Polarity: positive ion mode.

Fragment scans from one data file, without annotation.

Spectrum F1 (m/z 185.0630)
m_z <- c(95.013, 96.016, 125.042, 169.032, 170.034, 185.063)
i <- c(98, 5, 13, 100, 10, 55)

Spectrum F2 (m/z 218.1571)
m_z <- c(128.107, 146.063, 188.110, 202.126, 203.128, 216.141, 218.157)
i <- c(15, 5, 11, 100, 12, 5, 55)

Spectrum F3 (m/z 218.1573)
m_z <- c(128.107, 130.105, 174.095, 202.126, 203.128, 216.142, 218.157)
i <- c(24, 7, 15, 100, 12, 7, 61)

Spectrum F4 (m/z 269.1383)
m_z <- c(253.108, 254.109, 255.106, 267.123, 269.138)
i <- c(100, 18, 6, 4, 39)

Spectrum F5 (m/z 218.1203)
m_z <- c(86.060, 87.063, 128.071, 202.089)
i <- c(100, 5, 7, 6)

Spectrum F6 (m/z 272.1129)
m_z <- c(103.058, 117.037, 129.073, 142.068, 147.066, 157.068, 160.079, 174.095, 189.076, 190.077, 191.074, 205.108, 206.109, 217.107)
i <- c(10, 6, 5, 7, 11, 8, 30, 20, 100, 14, 8, 50, 7, 6)

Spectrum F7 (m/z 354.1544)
m_z <- c(91.054, 92.058, 119.086, 246.098)
i <- c(100, 7, 8, 5)

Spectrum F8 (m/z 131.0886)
m_z <- c(117.073, 119.086, 131.089)
i <- c(15, 1, 100)

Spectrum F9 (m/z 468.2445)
m_z <- c(91.058, 103.058, 108.045, 116.053, 117.037, 131.076, 132.078, 144.084, 147.066, 170.100, 191.092, 198.095, 204.099, 231.087, 272.114, 288.145, 289.146, 362.164, 363.165, 378.195, 452.214)
i <- c(11, 34, 4, 5, 6, 100, 7, 11, 6, 22, 5, 13, 4, 5, 6, 27, 5, 28, 7, 4, 11)

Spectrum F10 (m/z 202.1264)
m_z <- c(85.084, 103.021, 112.112, 140.107, 147.084, 184.116, 186.095, 187.097, 200.111, 202.126)
i <- c(8, 5, 7, 5, 10, 5, 57, 6, 23, 100)

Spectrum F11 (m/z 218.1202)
m_z <- c(89.042, 100.058, 101.059, 105.073, 116.053, 142.104, 202.089, 218.120)
i <- c(67, 100, 6, 22, 6, 5, 6, 32)

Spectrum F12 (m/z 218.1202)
m_z <- c(89.042, 100.076, 128.070, 129.074, 142.104, 202.089, 218.120)
i <- c(9, 64, 100, 6, 5, 36, 25)

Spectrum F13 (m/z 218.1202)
m_z <- c(89.042, 100.076, 128.070, 129.074, 142.104, 202.089, 218.120)
i <- c(6, 59, 100, 6, 6, 36, 24)

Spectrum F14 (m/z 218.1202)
m_z <- c(89.042, 100.076, 128.071, 129.074, 142.105, 202.089, 203.091, 218.120)
i <- c(4, 55, 100, 6, 6, 36, 4, 24)

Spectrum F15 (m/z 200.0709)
m_z <- c(108.025, 110.021, 128.032, 156.027, 184.040, 200.071)
i <- c(6, 30, 100, 43, 7, 5)

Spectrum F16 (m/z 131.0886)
m_z <- c(85.101, 91.057, 95.085, 99.080, 101.060, 115.057, 117.036, 117.073, 131.089)
i <- c(1, 2, 1, 2, 1, 1, 1, 11, 100)

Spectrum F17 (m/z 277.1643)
m_z <- c(147.065, 159.120, 160.122, 171.083, 233.138, 234.140, 261.133, 262.135)
i <- c(19, 100, 11, 5, 29, 5, 31, 6)

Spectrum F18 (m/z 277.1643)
m_z <- c(103.057, 143.088, 147.065, 148.066, 149.062, 160.122, 163.097, 171.083, 219.086, 233.138, 234.140, 235.136, 245.102, 261.133, 262.135, 263.132, 275.149, 277.164)
i <- c(7, 4, 61, 7, 6, 38, 6, 15, 7, 92, 15, 5, 5, 100, 18, 6, 8, 10)

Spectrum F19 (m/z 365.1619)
m_z <- c(85.028, 91.057, 113.023, 115.057, 117.036, 143.052, 147.065, 149.045, 175.078, 185.062, 231.086, 231.122, 233.102, 247.117, 248.119, 249.115, 259.081, 303.143, 305.141, 321.136, 322.138, 349.131, 365.162)
i <- c(18, 7, 10, 11, 6, 5, 27, 6, 8, 20, 4, 6, 8, 100, 15, 5, 21, 4, 8, 33, 5, 43, 5)

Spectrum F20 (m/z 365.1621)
m_z <- c(115.057, 147.065, 185.062, 231.122, 233.102, 247.117, 248.119, 249.116, 259.081, 305.141, 321.136, 322.138, 349.131, 350.133, 351.130, 365.162)
i <- c(5, 19, 13, 5, 6, 100, 18, 5, 22, 7, 30, 7, 43, 10, 4, 4)

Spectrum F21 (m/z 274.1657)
m_z <- c(156.121, 157.123, 184.116, 230.139, 258.135, 274.166)
i <- c(100, 9, 28, 13, 12, 6)

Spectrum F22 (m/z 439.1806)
m_z <- c(133.013, 143.052, 147.065, 148.066, 149.062, 189.076, 190.077, 219.086, 263.094, 277.146, 278.148, 279.144, 292.133, 293.140, 305.105, 321.136, 322.138, 323.134, 333.100, 351.165, 352.166, 423.150, 424.151, 425.148)
i <- c(7, 8, 54, 5, 5, 32, 4, 12, 4, 58, 12, 6, 18, 10, 7, 57, 13, 6, 13, 16, 5, 100, 31, 13)

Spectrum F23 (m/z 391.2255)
m_z <- c(86.042, 100.058, 139.087, 142.105, 174.113, 175.114, 176.110, 258.151, 317.170, 375.194, 376.196, 377.193, 391.225)
i <- c(6, 5, 4, 11, 100, 12, 5, 8, 7, 81, 22, 8, 72)

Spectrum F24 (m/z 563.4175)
m_z <- c(86.042, 110.096, 115.081, 116.089, 129.097, 142.104, 144.120, 145.122, 146.081, 157.128, 160.097, 174.112, 201.136, 271.201)
i <- c(5, 6, 4, 28, 4, 9, 100, 8, 7, 6, 35, 25, 8, 5)

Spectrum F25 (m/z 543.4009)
m_z <- c(85.101, 91.057, 92.057, 97.101, 117.072, 119.087, 131.087, 143.088, 147.065, 149.044, 157.101, 191.091, 197.132, 199.148, 251.178, 279.210, 323.272, 349.287, 350.292, 363.303, 364.310, 365.319, 366.323, 367.328, 439.338, 454.359, 455.369, 456.370)
i <- c(6, 98, 7, 6, 8, 8, 9, 7, 27, 18, 8, 9, 15, 7, 13, 7, 7, 29, 8, 26, 21, 100, 31, 6, 6, 10, 31, 12)

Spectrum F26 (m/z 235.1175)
m_z <- c(103.057, 104.059, 145.068, 146.070, 147.065, 148.066, 177.076, 219.086, 220.088, 235.118)
i <- c(74, 5, 100, 9, 39, 4, 22, 57, 9, 11)

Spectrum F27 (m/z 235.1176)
m_z <- c(103.057, 104.059, 145.068, 146.070, 147.066, 177.076, 219.086, 220.088, 235.118)
i <- c(74, 5, 100, 9, 36, 23, 57, 9, 12)

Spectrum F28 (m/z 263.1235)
m_z <- c(89.042, 99.037, 100.058, 105.073, 115.069, 116.070, 117.066, 143.100, 155.100, 171.076, 172.077, 187.108, 203.102, 217.082, 247.092, 248.093, 263.123)
i <- c(36, 27, 4, 9, 100, 7, 5, 7, 6, 19, 5, 26, 5, 4, 63, 9, 18)

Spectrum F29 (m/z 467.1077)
m_z <- c(451.076, 452.078, 453.075, 467.108)
i <- c(100, 27, 14, 67)

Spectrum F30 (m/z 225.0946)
m_z <- c(89.041, 91.055, 121.029, 135.026, 149.060, 165.073, 181.105, 193.068, 194.071, 209.063, 210.066, 225.095)
i <- c(1, 1, 14, 1, 2, 2, 2, 12, 1, 22, 2, 100)

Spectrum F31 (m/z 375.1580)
m_z <- c(99.038, 100.058, 115.069, 116.052, 117.037, 125.053, 129.037, 141.084, 143.100, 145.068, 147.065, 160.078, 171.047, 187.108, 213.123, 243.097, 245.065, 256.105, 257.113, 258.114, 259.111, 359.127, 360.128, 361.125, 375.158)
i <- c(13, 11, 19, 7, 9, 7, 28, 6, 4, 5, 15, 5, 13, 8, 18, 6, 21, 22, 87, 16, 7, 100, 26, 12, 81)

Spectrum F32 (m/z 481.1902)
m_z <- c(91.057, 103.057, 129.036, 133.013, 143.052, 147.065, 149.045, 163.096, 189.076, 191.091, 217.107, 218.108, 219.086, 229.107, 231.086, 244.094, 245.101, 273.096, 285.060, 331.120, 335.152, 347.115, 375.110, 435.186, 437.165, 465.160, 466.161, 481.190)
i <- c(48, 21, 18, 16, 21, 95, 15, 16, 32, 15, 100, 17, 15, 56, 20, 16, 22, 19, 43, 30, 21, 29, 19, 24, 15, 64, 23, 26)

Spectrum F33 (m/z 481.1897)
m_z <- c(91.058, 103.058, 129.037, 133.013, 143.052, 147.065, 148.066, 149.044, 189.076, 217.107, 229.107, 233.066, 245.102, 273.097, 285.060, 305.141, 329.122, 331.120, 335.151, 347.115, 348.116, 375.111, 391.141, 392.143, 437.164, 465.161, 466.162, 481.190)
i <- c(22, 16, 16, 14, 21, 100, 12, 15, 32, 49, 26, 17, 12, 12, 39, 16, 14, 25, 23, 67, 17, 26, 47, 12, 12, 44, 12, 12)

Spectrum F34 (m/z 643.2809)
m_z <- c(91.057, 103.057, 117.037, 129.036, 133.014, 143.053, 145.067, 147.065, 148.066, 149.045, 189.076, 191.091, 217.071, 217.107, 219.086, 221.083, 277.146, 292.133, 333.136, 334.138, 373.131, 374.134, 435.185, 509.204, 553.230, 627.248, 628.250, 629.248)
i <- c(30, 14, 8, 7, 10, 13, 10, 100, 11, 27, 15, 10, 8, 15, 9, 7, 15, 15, 37, 10, 24, 8, 11, 10, 12, 38, 21, 13)

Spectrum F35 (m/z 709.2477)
m_z <- c(116.029, 117.037, 137.046, 169.068, 170.070, 193.053, 209.085, 299.071, 315.102)
i <- c(6, 5, 6, 100, 9, 6, 10, 7, 9)

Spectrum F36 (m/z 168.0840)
m_z <- c(96.045, 128.032, 152.053, 153.055, 154.051, 168.084)
i <- c(1, 1, 21, 2, 1, 100)

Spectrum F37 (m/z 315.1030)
m_z <- c(299.072, 300.073, 301.070, 315.103)
i <- c(100, 19, 9, 67)

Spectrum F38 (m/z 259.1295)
m_z <- c(97.040, 103.057, 127.069, 128.070, 129.037, 129.066, 140.077, 145.068, 147.066, 169.079, 171.076, 187.090, 201.087, 243.098, 244.099, 259.129)
i <- c(5, 4, 100, 8, 5, 8, 16, 10, 6, 28, 5, 6, 7, 55, 9, 44)

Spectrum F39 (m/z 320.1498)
m_z <- c(130.066, 202.105, 203.107, 230.136, 304.119, 305.120, 320.150)
i <- c(5, 100, 14, 8, 20, 4, 22)

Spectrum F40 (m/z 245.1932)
m_z <- c(85.101, 95.086, 117.037, 129.037, 135.117, 137.133, 139.112, 153.128, 155.143, 156.147, 229.162, 230.165, 243.178, 245.193)
i <- c(8, 9, 26, 6, 6, 6, 9, 17, 76, 7, 100, 15, 46, 64)

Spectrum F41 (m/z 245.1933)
m_z <- c(85.101, 95.086, 117.037, 129.037, 135.117, 137.133, 139.112, 153.127, 155.143, 156.147, 229.162, 230.164, 243.178, 245.193)
i <- c(7, 8, 26, 6, 6, 6, 9, 17, 64, 5, 100, 13, 48, 66)

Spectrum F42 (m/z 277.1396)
m_z <- c(115.050, 116.053, 162.095, 163.096, 261.108)
i <- c(4, 7, 100, 8, 14)

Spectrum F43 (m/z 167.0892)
m_z <- c(116.053, 151.057, 152.060, 167.089)
i <- c(7, 85, 10, 100)

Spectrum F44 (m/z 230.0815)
m_z <- c(103.058, 128.032, 140.032, 184.040, 214.051)
i <- c(43, 9, 100, 5, 6)

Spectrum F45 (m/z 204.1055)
m_z <- c(86.060, 89.042, 114.055, 115.058, 128.089, 174.095, 188.074, 204.106)
i <- c(29, 8, 100, 5, 5, 8, 38, 31)

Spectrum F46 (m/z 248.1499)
m_z <- c(130.105, 131.107, 142.069, 147.066, 147.084, 158.100, 159.102, 186.131, 191.092, 204.124, 205.125, 232.119, 233.120, 248.150)
i <- c(100, 9, 8, 8, 14, 44, 6, 6, 4, 54, 9, 50, 8, 28)

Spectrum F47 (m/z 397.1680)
m_z <- c(191.052, 219.047, 307.119, 308.120, 309.117, 335.149, 381.138, 382.139, 383.136, 397.168)
i <- c(4, 21, 62, 14, 5, 7, 100, 29, 12, 58)

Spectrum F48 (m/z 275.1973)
m_z <- c(86.042, 112.076, 113.108, 114.091, 115.095, 116.053, 128.089, 131.118, 132.084, 142.123, 143.126, 144.121, 146.082, 154.123, 173.123, 174.113, 175.114, 176.109, 186.131, 187.126, 201.141, 203.157, 259.166, 260.167, 261.163, 275.197)
i <- c(5, 8, 6, 65, 5, 8, 5, 5, 6, 61, 6, 14, 6, 8, 7, 59, 7, 4, 11, 9, 13, 11, 99, 18, 7, 100)

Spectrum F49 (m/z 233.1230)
m_z <- c(130.065, 144.081, 145.085, 172.112, 218.100, 233.123)
i <- c(10, 100, 10, 13, 19, 6)

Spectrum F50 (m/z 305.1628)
m_z <- c(202.105, 216.120, 217.123, 244.152, 290.139, 291.141, 305.163)
i <- c(17, 100, 15, 13, 46, 10, 22)

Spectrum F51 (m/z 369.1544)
m_z <- c(279.105, 280.107, 307.136, 353.124, 354.126, 355.123, 369.154)
i <- c(100, 16, 6, 88, 20, 6, 38)
